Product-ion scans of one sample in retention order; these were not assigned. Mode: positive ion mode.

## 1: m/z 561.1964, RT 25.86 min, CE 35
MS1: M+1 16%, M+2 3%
strong (>30%): 399.1581
medium (5-30%): 543.2100 381.2293 351.1981 309.1883
weak (<5%): 400.2858 365.2656 363.1080

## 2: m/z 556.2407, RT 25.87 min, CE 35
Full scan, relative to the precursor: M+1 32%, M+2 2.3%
strong (>30%): 539.2148 538.3433 531.9756 528.2665 512.0961 496.2194 427.2444 393.6766 341.1334
medium (5-30%): 362.2680

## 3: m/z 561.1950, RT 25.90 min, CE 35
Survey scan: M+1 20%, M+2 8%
strong (>30%): 399.1915
medium (5-30%): 543.1972 381.1429 351.2088 309.0594
weak (<5%): 513.1607 400.1667 365.1047 363.1171

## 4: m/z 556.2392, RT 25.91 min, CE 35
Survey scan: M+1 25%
strong (>30%): 538.1931 496.3548 474.9290 473.6606 341.1182
medium (5-30%): 512.2469 394.2552 393.0709 361.8808 350.1680

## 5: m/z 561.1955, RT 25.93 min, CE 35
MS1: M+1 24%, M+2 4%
strong (>30%): 399.1811
medium (5-30%): 543.2198 381.2135 351.1075 309.1926
weak (<5%): 531.2019 513.2192 400.3096 365.1299 363.2051

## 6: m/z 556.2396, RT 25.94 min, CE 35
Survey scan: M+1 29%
strong (>30%): 538.2316 531.6675 512.2238 496.2337 474.7518 427.3489 341.1633
medium (5-30%): 539.1434 474.0950 385.2695

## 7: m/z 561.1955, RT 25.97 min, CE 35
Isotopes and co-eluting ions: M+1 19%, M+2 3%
strong (>30%): 399.1852
medium (5-30%): 543.2479 381.1860 351.1506
weak (<5%): 531.1522 400.2744 365.2458 363.1985 309.1056

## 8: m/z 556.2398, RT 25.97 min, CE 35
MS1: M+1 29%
strong (>30%): 538.2186 512.1619 361.8313 341.1984
medium (5-30%): 539.4728 528.2632 513.2875 435.2201 364.1679 358.9921

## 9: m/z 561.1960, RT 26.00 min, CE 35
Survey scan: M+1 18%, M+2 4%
strong (>30%): 399.1697
medium (5-30%): 543.1901 351.1376
weak (<5%): 531.2402 513.2198 400.2570 381.1254 365.1704 363.2289 309.2034

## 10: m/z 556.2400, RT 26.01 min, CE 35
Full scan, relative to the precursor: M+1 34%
strong (>30%): 538.2887 512.2324 474.7800 341.1375
medium (5-30%): 539.2722 523.1544 482.4286 394.2830 385.2387 207.1094

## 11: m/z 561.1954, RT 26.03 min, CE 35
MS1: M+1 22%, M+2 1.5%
strong (>30%): 399.1761
medium (5-30%): 543.1940 351.1016
weak (<5%): 531.1958 400.2731 381.1843 365.1582 363.1337 309.1925

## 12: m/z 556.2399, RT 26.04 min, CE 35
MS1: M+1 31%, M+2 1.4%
strong (>30%): 538.2100 512.1584 474.7411
medium (5-30%): 543.2900 534.5179 496.2632 484.2476 468.1245 380.2799 352.4260

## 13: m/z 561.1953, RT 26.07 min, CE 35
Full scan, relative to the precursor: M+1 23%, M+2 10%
strong (>30%): 399.1703
medium (5-30%): 543.2021 351.1979
weak (<5%): 531.1504 400.2546 381.2065 365.1680 363.1889 309.2248 219.0916

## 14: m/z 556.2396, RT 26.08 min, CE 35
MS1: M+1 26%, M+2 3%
strong (>30%): 538.2441 512.1398
medium (5-30%): 543.5269 531.6823 512.9842 496.2635 484.2863 468.2799 381.4380 380.1556

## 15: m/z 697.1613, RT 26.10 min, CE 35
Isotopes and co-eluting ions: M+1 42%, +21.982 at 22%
strong (>30%): 449.0286 287.1090
medium (5-30%): 534.9941 517.1938 329.0930
weak (<5%): 499.0547 431.1791 395.1949 353.0714 311.0645

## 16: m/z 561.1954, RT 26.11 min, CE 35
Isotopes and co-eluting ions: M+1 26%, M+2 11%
strong (>30%): 399.1840
medium (5-30%): 543.2227 381.1887 351.1793
weak (<5%): 400.2517 365.2562 363.1975 309.2296

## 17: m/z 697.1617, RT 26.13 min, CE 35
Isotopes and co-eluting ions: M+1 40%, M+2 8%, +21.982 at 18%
strong (>30%): 449.1473 287.1144
medium (5-30%): 534.9493 517.1692 329.2130
weak (<5%): 431.1549 395.0601

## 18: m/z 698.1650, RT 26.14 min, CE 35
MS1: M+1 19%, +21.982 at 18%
strong (>30%): 450.1496 449.0659 288.0980 287.0780
medium (5-30%): 535.9969 535.0568 518.1318 330.1545 329.1477
weak (<5%): 517.0477

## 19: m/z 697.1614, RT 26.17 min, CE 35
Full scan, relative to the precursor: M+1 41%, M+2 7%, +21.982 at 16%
strong (>30%): 449.0616 287.0855
medium (5-30%): 534.9771 517.1118 329.1196
weak (<5%): 499.1610 431.1074 395.1131 311.1199

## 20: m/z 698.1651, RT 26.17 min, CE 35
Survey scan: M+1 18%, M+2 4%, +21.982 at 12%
strong (>30%): 450.0659 449.0807 288.1107 287.1102
medium (5-30%): 536.0873 535.0352 518.1448 330.2117 329.1309
weak (<5%): 517.0568

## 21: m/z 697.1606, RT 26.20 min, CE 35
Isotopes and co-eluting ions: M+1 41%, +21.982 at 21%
strong (>30%): 449.0510 287.1037
medium (5-30%): 534.9860 517.1448 329.1298
weak (<5%): 499.1338 431.1768 395.2214

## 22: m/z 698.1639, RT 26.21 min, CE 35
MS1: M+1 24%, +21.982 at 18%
strong (>30%): 450.0638 449.0353 288.1121 287.0961
medium (5-30%): 536.0917 535.0192 518.1281 329.0916
weak (<5%): 517.1775 330.0825

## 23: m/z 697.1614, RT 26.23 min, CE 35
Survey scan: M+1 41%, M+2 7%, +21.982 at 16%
strong (>30%): 449.0638 287.1175
medium (5-30%): 535.0161 517.0713 329.0814
weak (<5%): 499.1627 431.1741 395.1435 353.0691

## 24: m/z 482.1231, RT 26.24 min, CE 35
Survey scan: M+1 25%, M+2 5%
strong (>30%): 175.0329
weak (<5%): 464.1127 438.2492 437.1641

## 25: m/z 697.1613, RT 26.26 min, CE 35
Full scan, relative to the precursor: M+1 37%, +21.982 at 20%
strong (>30%): 449.0554 287.1006
medium (5-30%): 534.9926 517.0602 329.1155
weak (<5%): 499.1270 431.1489 395.1271 353.0303 311.1745

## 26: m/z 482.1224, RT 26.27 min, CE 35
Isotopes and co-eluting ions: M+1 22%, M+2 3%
strong (>30%): 175.0510
weak (<5%): 464.1283

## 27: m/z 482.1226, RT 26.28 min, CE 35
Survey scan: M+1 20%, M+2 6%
strong (>30%): 175.0676

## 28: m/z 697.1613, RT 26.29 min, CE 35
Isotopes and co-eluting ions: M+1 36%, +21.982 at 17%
strong (>30%): 449.0588 287.0685
medium (5-30%): 535.1109 517.1913 329.2168
weak (<5%): 534.4952 499.0739 431.1826 395.1205 353.1986

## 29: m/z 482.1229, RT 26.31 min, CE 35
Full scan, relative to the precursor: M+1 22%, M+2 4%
strong (>30%): 175.0596

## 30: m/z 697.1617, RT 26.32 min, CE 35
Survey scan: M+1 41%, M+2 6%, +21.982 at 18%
strong (>30%): 449.1182 287.0981
medium (5-30%): 534.9279 517.1656 329.1653
weak (<5%): 679.1408 599.2427 582.1849 395.1881 311.1475

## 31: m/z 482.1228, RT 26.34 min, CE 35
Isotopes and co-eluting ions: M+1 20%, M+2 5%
strong (>30%): 175.0374
weak (<5%): 464.1781

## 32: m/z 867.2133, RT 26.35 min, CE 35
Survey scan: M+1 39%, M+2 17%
strong (>30%): 579.0202 576.9479
medium (5-30%): 740.8713 715.0211 697.0700 589.1106 571.1403 427.0267 409.1367 289.0495

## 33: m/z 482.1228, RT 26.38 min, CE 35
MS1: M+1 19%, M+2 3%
strong (>30%): 175.0529
weak (<5%): 464.1826

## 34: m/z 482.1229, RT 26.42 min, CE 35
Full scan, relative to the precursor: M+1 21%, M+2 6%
strong (>30%): 175.0411
weak (<5%): 464.2142 438.1537

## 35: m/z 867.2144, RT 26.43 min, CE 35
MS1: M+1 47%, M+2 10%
strong (>30%): 578.9836 576.9486
medium (5-30%): 740.9067 715.1301 697.0662 589.0231 571.0927 427.0127 409.1516 407.1686

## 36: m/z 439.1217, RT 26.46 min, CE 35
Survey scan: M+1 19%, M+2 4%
strong (>30%): 379.1745 259.0663
medium (5-30%): 421.2087 395.1933 335.1420 277.0475 233.0849 217.0197 203.1220 185.1459

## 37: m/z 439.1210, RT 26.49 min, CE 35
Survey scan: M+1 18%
strong (>30%): 379.1504 259.1340
medium (5-30%): 421.1593 395.1755 335.1408 277.0741 233.1292 217.1238 203.1223 185.0325

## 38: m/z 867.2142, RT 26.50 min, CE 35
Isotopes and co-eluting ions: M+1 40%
strong (>30%): 697.0606 578.9614 576.9326 425.0079 407.0824
medium (5-30%): 715.0469 559.1115 437.1974 409.2258 397.1209

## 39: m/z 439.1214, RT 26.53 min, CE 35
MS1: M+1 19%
strong (>30%): 379.1984 259.0489
medium (5-30%): 421.1673 395.2199 361.0833 277.1404 233.0961 217.0818 203.1389 185.0854

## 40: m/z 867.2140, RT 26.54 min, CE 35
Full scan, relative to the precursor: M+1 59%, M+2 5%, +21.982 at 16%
strong (>30%): 578.9780 576.9540 407.0899
medium (5-30%): 715.1555 697.0741 559.0252 437.1655 425.0221 409.1775 397.1643

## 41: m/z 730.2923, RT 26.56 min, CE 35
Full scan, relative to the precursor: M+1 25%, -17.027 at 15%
strong (>30%): 712.1418 520.2429 415.2986 371.1685 265.0096
medium (5-30%): 713.2187 702.2859 684.1642 550.0538 235.1149

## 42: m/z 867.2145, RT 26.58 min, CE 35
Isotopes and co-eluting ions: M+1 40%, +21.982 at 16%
strong (>30%): 579.0120 576.9561 407.1786
medium (5-30%): 715.1913 697.1016 559.0411 437.1574 425.0907 409.0999 397.2064

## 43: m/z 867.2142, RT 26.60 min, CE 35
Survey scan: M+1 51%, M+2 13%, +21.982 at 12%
strong (>30%): 715.0034 578.9709 576.9476 425.0236 409.1482 407.1259
medium (5-30%): 697.0902 559.0901 535.1559 397.0901

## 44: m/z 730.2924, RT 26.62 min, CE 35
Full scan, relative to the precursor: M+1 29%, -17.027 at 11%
strong (>30%): 713.2278 712.2153 520.3141 415.3290 388.8796 265.0956 234.9688
medium (5-30%): 701.8084 631.9998 371.2063

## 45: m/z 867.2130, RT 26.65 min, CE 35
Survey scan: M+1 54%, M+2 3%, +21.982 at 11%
strong (>30%): 579.0864 577.0329 425.0255 409.2074 407.1769
medium (5-30%): 715.0225 697.0925 559.0786 535.1660 397.1462

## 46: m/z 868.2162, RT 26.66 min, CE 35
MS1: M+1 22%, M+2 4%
strong (>30%): 716.1031 698.1935 580.1296 579.0845 578.0170 577.0189 425.0267 409.1420 407.0655
medium (5-30%): 697.1449

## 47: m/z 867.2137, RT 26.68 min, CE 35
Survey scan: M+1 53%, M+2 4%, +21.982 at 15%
strong (>30%): 579.0101 577.0381 425.1107 409.1030 407.0769
medium (5-30%): 715.0688 697.0811 559.0566 535.1208 437.0692

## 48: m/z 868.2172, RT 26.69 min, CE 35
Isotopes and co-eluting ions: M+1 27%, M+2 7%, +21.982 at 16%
strong (>30%): 715.0762 580.0377 579.0717 577.9958 576.9586 424.9821 409.1418 407.0969
medium (5-30%): 716.1506 697.0892

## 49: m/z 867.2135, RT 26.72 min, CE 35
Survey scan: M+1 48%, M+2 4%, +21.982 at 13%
strong (>30%): 579.1028 576.9798 425.0318 407.1184
medium (5-30%): 715.1498 697.0660 559.1125 535.0626 409.0738 397.1565

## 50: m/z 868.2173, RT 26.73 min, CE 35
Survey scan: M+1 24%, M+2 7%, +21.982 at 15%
strong (>30%): 716.0853 698.1558 580.1210 579.0457 578.0349 576.9717 425.0158 409.1222 407.1053
medium (5-30%): 408.1430

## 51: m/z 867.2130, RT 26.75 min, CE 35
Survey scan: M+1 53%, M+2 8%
strong (>30%): 579.0324 576.9609 425.1331 409.0860 407.1886
medium (5-30%): 715.1014 697.0450 559.0704 535.1553 287.1079

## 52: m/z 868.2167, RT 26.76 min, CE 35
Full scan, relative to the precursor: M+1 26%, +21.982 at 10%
strong (>30%): 716.1268 698.1423 580.0502 578.9730 577.9875 577.0070 425.1779 409.1152 407.0313
medium (5-30%): 408.0920

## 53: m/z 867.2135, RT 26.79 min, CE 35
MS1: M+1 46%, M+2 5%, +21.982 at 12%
strong (>30%): 715.0422 578.9938 576.9713 425.0145 409.0779 407.0883
medium (5-30%): 697.1369 559.0894 535.1219 397.0826

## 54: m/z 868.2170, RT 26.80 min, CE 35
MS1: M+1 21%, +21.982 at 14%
strong (>30%): 716.0897 580.0065 578.9594 577.9911 576.9799 425.0538 409.1570 407.1023
medium (5-30%): 715.0793 698.1159

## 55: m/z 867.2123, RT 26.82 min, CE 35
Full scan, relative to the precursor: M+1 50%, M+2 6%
strong (>30%): 579.0353 576.9313 409.2181
medium (5-30%): 715.0115 697.0464 559.0164 535.1138 425.0296 407.1306 289.0477

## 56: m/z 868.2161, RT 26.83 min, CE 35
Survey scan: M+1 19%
strong (>30%): 716.0556 698.1753 580.0699 577.9883 576.9883 425.0834 409.1583 407.1371
medium (5-30%): 579.0618 426.0657

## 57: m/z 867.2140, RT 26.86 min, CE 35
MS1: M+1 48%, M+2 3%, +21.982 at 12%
strong (>30%): 579.0513 576.9736 425.0911 409.1144 407.1802
medium (5-30%): 715.0218 697.1678 559.1230 535.1614 397.1447

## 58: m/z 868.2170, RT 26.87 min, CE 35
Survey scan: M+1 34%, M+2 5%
strong (>30%): 716.0978 580.1533 579.0755 578.0176 576.9865 425.0069 409.1432 407.1172
medium (5-30%): 698.1078 697.1093

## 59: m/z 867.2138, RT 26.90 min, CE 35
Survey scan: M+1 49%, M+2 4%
strong (>30%): 579.0437 576.9905 425.0350 407.1760
medium (5-30%): 715.0031 697.0809 558.9930 535.1338 409.1114 397.1702

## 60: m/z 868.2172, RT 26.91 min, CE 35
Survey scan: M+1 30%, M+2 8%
strong (>30%): 716.1601 698.2451 580.0903 578.0079 577.0264 425.0624 407.1278
medium (5-30%): 579.0204 426.0676 409.1249

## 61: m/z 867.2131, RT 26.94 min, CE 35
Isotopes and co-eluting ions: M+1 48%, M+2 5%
strong (>30%): 579.0778 576.9774 425.1069 407.1261
medium (5-30%): 715.0354 697.0977 559.0986 535.1271 409.1688 397.1686

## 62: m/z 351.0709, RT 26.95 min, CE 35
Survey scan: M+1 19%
strong (>30%): 175.0343
weak (<5%): 333.1294

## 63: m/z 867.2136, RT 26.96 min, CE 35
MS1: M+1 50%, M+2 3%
strong (>30%): 578.9650 576.9506 425.0255 407.1924
medium (5-30%): 715.0175 697.0693 559.0947 535.2012 409.1057 397.1640

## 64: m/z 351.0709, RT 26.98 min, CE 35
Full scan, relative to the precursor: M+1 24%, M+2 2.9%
strong (>30%): 175.0215

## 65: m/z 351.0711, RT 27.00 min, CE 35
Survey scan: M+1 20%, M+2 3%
strong (>30%): 175.0360

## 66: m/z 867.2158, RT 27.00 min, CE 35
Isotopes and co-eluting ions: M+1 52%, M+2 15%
strong (>30%): 579.0529 576.9838 425.0548 407.1837
medium (5-30%): 715.1384 697.1060 559.0712 535.0769 409.1133 397.1078

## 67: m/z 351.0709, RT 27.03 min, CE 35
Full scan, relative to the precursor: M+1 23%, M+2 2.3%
strong (>30%): 175.0322

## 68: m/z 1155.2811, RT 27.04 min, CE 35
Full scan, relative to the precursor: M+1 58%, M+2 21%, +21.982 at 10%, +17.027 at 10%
strong (>30%): 976.6324 867.0156 863.0670 713.2588 695.2653
medium (5-30%): 994.7222 956.5646 865.3284 629.1000 453.2696

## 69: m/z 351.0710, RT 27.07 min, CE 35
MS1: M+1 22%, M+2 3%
strong (>30%): 175.0359

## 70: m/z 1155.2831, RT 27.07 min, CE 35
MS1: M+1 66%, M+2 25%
strong (>30%): 1111.4569 1029.2029 998.3955 993.3389 985.2130 895.6521 894.5845 812.4554 579.0890 411.3316

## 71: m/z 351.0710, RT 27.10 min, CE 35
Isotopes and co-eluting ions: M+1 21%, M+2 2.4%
strong (>30%): 175.0545

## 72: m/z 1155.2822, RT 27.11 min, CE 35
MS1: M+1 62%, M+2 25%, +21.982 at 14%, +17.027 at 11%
strong (>30%): 1137.6531 1136.2100 1081.4978 1012.6079 1009.6987 993.3081 987.1588 975.3770 866.9967 529.2736

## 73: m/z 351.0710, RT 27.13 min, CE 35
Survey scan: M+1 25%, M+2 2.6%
strong (>30%): 175.0489

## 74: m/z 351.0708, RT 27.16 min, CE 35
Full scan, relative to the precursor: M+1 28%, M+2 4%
strong (>30%): 175.0517

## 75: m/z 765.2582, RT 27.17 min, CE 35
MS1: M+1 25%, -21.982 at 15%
strong (>30%): 603.1896
weak (<5%): 735.2933 604.2146 601.3193 573.1883 449.2061 441.2814

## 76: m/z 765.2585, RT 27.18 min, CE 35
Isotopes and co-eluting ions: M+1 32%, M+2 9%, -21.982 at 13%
strong (>30%): 603.2422
medium (5-30%): 602.4771
weak (<5%): 735.2357 604.3397 601.2341 573.2249 449.3029 441.1285

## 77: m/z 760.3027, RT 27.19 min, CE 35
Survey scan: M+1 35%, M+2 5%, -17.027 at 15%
strong (>30%): 598.3077 597.2465 596.1558
medium (5-30%): 742.2534 613.2780 595.1818 578.9926 401.1533 388.1390 264.9512

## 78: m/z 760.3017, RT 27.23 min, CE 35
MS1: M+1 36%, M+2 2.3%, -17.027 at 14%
strong (>30%): 742.2939 598.3017 597.2429 596.2595
medium (5-30%): 741.2431 679.1082 678.1881 595.2567 549.3156 265.0000

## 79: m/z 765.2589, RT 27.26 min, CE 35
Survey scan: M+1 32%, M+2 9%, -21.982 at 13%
strong (>30%): 603.1854
weak (<5%): 735.2158 604.2819 601.3013 573.2584 449.1843 441.1628

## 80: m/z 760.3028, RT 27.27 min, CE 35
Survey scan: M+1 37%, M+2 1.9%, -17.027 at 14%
strong (>30%): 742.2342 598.2084 597.1669
medium (5-30%): 678.9368 596.1838 595.3160 580.3421 469.1495 401.1982 265.0763

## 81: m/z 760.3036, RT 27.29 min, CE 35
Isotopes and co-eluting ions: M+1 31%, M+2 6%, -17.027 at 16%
strong (>30%): 742.1504 598.1855 597.2256 596.1877
medium (5-30%): 580.3676 470.0829 468.9585 401.2121 289.1217 265.0922

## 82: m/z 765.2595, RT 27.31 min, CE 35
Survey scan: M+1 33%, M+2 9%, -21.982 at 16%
strong (>30%): 603.1766
weak (<5%): 735.2603 604.2794 601.2532 449.2171 441.2308

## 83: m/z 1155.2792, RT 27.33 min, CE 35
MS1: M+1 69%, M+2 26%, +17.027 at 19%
strong (>30%): 1137.3131 1093.4503 993.3357 992.5801 985.3635 885.8744 847.2015 751.9125 579.1876 513.0606

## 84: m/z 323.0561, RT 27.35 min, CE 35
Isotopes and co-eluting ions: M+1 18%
strong (>30%): 158.9801
weak (<5%): 187.1627

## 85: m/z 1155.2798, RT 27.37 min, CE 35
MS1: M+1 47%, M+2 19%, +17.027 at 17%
strong (>30%): 1106.1503 1035.3135 993.2532 768.6659 577.1440
medium (5-30%): 1111.3475 1105.4130 820.1870 708.6926 425.2627

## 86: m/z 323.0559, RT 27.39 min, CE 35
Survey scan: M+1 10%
strong (>30%): 159.0013
weak (<5%): 187.0210

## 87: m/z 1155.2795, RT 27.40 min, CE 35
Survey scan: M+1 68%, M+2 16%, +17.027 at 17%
strong (>30%): 1137.3903 1093.1182 1057.2437 993.3164 992.3784 966.4653 865.1754 830.3940 578.6228 557.0973

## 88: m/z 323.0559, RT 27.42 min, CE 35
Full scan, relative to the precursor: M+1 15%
strong (>30%): 158.9884
weak (<5%): 291.1876 187.0954

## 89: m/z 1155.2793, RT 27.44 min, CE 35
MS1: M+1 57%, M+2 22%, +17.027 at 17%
strong (>30%): 1119.0149 1075.3645 1040.3983 1015.0712 998.2130 993.3640 963.0481 950.6344 908.4702 633.2614

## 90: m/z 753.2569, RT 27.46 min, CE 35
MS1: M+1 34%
strong (>30%): 339.1622
weak (<5%): 596.1743 437.0872 309.1595

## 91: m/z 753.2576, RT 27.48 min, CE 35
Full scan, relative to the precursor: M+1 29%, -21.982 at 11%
strong (>30%): 339.1588
weak (<5%): 591.2103 437.1090 309.1504

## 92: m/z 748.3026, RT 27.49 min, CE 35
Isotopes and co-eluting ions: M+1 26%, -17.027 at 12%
strong (>30%): 712.4514 597.7175 533.0486 532.3947 515.0408 373.0922 371.0563 341.1452
medium (5-30%): 694.3019 355.1450

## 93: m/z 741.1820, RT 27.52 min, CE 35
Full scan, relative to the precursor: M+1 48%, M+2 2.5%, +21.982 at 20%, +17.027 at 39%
strong (>30%): 589.0269 571.1874 451.0096
medium (5-30%): 723.1271 665.1075 433.0980 409.2017 341.0995 313.0369 289.0512

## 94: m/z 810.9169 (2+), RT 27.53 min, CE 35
strong (>30%): 788.1340 737.0020 736.3702 680.0499
medium (5-30%): 1165.5546 1164.4535 1065.4563 793.5077 722.6027 666.0402

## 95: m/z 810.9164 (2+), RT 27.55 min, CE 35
strong (>30%): 736.5846 679.8564
medium (5-30%): 1221.5825 1165.5377 1164.5250 793.2777 788.1202 722.6055 680.5074 666.0901

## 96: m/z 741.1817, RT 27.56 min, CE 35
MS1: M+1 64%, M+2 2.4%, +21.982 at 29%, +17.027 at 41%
strong (>30%): 589.0288 571.1255 451.0836
medium (5-30%): 723.0818 433.1070 409.1212 341.1251 313.1547 289.1581
weak (<5%): 301.1107

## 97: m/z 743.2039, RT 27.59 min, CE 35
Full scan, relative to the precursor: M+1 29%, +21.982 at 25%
strong (>30%): 452.0825 451.0383 303.0620
medium (5-30%): 611.0250 597.0773 590.0158 573.1237 572.1318 465.0336 453.0783

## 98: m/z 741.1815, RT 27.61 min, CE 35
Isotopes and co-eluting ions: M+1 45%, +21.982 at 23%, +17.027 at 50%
strong (>30%): 589.0394 571.1135 451.0779
medium (5-30%): 722.9697 433.1045 409.0980 341.1227 313.1594 301.0499 289.0717

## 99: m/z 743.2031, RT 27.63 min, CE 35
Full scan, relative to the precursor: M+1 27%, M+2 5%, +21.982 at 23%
strong (>30%): 452.1076 303.1832
medium (5-30%): 611.0659 597.0164 590.0421 572.1501 465.0825 453.1214 451.0654 289.0921

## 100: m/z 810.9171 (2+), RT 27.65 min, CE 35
strong (>30%): 736.5733 680.0724
medium (5-30%): 1165.5151 1164.5253 1065.4622 793.1522 788.6597 787.8760 737.4302 665.8498

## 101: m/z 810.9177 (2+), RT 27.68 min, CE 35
strong (>30%): 736.5768 680.0530
medium (5-30%): 1165.5581 1164.5193 1065.4729 793.5586 788.1168 737.4537 722.6053 666.0838

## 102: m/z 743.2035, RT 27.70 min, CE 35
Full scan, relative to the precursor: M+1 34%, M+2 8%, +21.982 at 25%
strong (>30%): 303.0706
medium (5-30%): 693.4920 611.1186 607.2221 597.0726 572.1192 465.1021 453.0733 452.0927 451.0125

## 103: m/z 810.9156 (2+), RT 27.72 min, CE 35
strong (>30%): 736.5830 679.8807
medium (5-30%): 1164.5198 793.1324 788.4565 787.8309 737.4248 722.6541 680.4876 666.0842

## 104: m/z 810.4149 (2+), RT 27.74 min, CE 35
strong (>30%): 736.5809 679.8018
medium (5-30%): 1221.5200 1165.5710 1164.5354 793.2557 788.1207 722.6626 680.4630 666.1323

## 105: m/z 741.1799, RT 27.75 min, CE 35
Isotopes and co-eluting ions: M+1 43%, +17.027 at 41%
strong (>30%): 693.6696 303.0995
medium (5-30%): 725.0445 666.8350 666.1047 610.9272 608.3273 607.2601 597.2059 465.1716

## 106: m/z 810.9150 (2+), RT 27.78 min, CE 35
strong (>30%): 737.0093 736.3585 680.4499 679.8283
medium (5-30%): 1165.5657 1164.5389 788.5487 787.9011 723.0404 665.8758

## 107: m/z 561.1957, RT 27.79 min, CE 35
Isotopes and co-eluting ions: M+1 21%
strong (>30%): 543.1939 381.1263
medium (5-30%): 544.1623 429.3498 399.1918 365.1865 363.1202 203.0931 201.1421 185.0187

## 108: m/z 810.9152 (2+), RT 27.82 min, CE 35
strong (>30%): 736.5912 679.8538
medium (5-30%): 1165.5598 1164.5149 793.1772 788.1306 737.4758 722.6348 680.4861 666.1945

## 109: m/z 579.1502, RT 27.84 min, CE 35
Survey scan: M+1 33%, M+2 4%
strong (>30%): 561.1704 453.0733 435.1061 427.0278 409.0955 291.0912
medium (5-30%): 411.2051 301.1473 289.0685 247.0894

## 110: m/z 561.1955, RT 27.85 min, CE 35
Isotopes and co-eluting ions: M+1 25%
strong (>30%): 543.2088 381.2054
medium (5-30%): 546.1402 544.2496 399.2720 365.1008 363.2362 203.0683 201.0257 185.1067

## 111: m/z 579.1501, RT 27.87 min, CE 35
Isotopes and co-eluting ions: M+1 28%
strong (>30%): 561.0965 453.0341 435.1190 427.0466 409.0874 291.0729
medium (5-30%): 411.1381 301.0637 289.0268 247.1962

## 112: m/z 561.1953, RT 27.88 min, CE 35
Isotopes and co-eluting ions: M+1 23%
strong (>30%): 543.1916 381.1129
medium (5-30%): 546.1256 544.2935 399.1480 365.2444 363.2442 203.1317 201.0361 185.1849

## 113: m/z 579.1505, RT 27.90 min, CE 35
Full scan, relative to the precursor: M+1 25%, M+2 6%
strong (>30%): 561.1295 453.1210 435.1492 427.0656 409.0790 291.2085
medium (5-30%): 411.1656 301.1849 289.0854 287.1119

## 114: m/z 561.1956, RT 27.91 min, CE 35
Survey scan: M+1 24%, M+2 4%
strong (>30%): 543.2101 381.2051
medium (5-30%): 546.0542 544.1755 399.1745 365.2811 363.1519 203.1596 201.0415 184.9412

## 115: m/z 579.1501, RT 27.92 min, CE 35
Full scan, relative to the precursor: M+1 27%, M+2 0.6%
strong (>30%): 561.1282 453.0411 435.1234 427.0435 409.1767 291.0630
medium (5-30%): 411.1249 301.0874 289.0505 247.0789

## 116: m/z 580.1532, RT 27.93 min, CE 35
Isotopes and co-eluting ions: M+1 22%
strong (>30%): 562.1209 454.0502 436.2493 428.1085 427.0380 410.1500 409.1258
medium (5-30%): 453.0947 301.0967 291.1000

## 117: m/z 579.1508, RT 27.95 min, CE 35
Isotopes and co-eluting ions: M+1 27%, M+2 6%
strong (>30%): 561.1605 453.1129 435.1328 427.0336 409.0991 291.1442
medium (5-30%): 411.1634 301.0542 289.0237 247.0897

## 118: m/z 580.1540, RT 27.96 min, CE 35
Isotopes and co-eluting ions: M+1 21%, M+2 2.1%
strong (>30%): 562.2068 454.1794 453.0988 436.1164 428.0707 427.0276 410.0696 409.0837 301.1253 291.1469

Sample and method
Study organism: Eucommia ulmoides
Mass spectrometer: LTQ-FT (Thermo Fisher Scientific)
Sample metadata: isolate: KDRI2022_SE33_EU0001; tissue: leaf; organism: Eucommia ulmoides
Study: Eucommia ulmoides leaf metabolite analysis
Repository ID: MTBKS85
